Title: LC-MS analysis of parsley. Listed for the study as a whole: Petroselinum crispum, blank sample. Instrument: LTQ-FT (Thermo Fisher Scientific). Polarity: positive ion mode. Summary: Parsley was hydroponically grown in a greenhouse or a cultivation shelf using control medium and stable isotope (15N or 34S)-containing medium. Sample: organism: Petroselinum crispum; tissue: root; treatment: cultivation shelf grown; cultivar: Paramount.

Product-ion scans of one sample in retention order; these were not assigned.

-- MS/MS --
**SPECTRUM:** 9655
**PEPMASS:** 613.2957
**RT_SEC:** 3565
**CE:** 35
m/z,I
595.4223,100
596.3870,8
594.4789,6

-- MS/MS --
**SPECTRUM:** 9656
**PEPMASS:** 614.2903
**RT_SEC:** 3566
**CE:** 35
m/z,I
595.3898,100
596.3561,49

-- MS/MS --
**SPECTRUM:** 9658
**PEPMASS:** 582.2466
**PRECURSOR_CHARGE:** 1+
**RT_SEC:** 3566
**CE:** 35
m/z,I
435.2411,100
453.1600,23
564.2768,20
306.0895,16
324.0017,15
507.3510,11
538.3603,7
274.0575,7
350.1752,4
417.3223,4

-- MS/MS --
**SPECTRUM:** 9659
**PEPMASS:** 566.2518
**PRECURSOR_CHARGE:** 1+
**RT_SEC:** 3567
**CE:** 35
m/z,I
419.2927,100
548.2173,17
437.3072,16
274.1627,14
491.3028,7
179.0919,5
271.0690,5

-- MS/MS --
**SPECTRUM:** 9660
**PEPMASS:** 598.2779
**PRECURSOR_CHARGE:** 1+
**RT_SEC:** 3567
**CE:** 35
m/z,I
580.3128,100
451.3352,67
581.3986,27
469.2719,18
452.3112,15
548.3188,13
419.3099,12
505.3299,8
274.1634,5
566.2486,5

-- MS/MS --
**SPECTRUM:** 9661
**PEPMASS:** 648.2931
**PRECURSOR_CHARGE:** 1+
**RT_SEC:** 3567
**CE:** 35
m/z,I
519.2449,100
573.3406,27
630.4541,11
501.3775,10
373.2259,7
444.2206,6
317.1527,5

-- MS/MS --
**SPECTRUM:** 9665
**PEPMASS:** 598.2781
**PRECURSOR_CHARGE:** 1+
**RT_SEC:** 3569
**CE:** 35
m/z,I
580.2758,100
451.3263,63
581.3986,29
469.3075,18
452.3235,17
419.2493,13
548.2885,12
505.3262,7
523.3305,5
348.2412,5

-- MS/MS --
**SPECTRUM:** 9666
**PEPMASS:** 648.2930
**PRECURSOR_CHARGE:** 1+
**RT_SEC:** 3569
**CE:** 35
m/z,I
519.3055,100
573.3796,27
630.3562,12
501.3817,11
373.2568,8
317.2402,7
444.1463,7
263.0918,4
388.2174,4

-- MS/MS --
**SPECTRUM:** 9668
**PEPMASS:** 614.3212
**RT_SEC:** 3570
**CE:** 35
m/z,I
595.4055,100
596.4077,45
467.3758,4
564.2718,4

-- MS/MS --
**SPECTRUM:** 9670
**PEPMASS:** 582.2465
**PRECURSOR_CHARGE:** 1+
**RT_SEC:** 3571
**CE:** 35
m/z,I
435.2917,100
436.3690,28
453.1970,26
564.3365,15
507.2928,12
274.0933,9
538.4012,8
306.0514,6
324.0872,6
565.3564,6

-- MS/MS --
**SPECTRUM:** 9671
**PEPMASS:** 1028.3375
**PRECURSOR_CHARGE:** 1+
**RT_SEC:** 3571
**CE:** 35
m/z,I
1010.3533,100
881.4021,53
863.3795,50
607.2654,33
899.4154,26
966.4919,9
736.2654,8
641.2858,8
948.4995,7
532.2406,7

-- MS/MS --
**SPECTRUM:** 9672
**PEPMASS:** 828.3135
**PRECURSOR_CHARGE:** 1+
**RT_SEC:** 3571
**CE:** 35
m/z,I
796.3161,100
667.3694,75
699.3737,59
592.2343,26
681.4161,14
721.4380,10
753.4864,10
810.4739,8
649.4332,7
778.4803,6
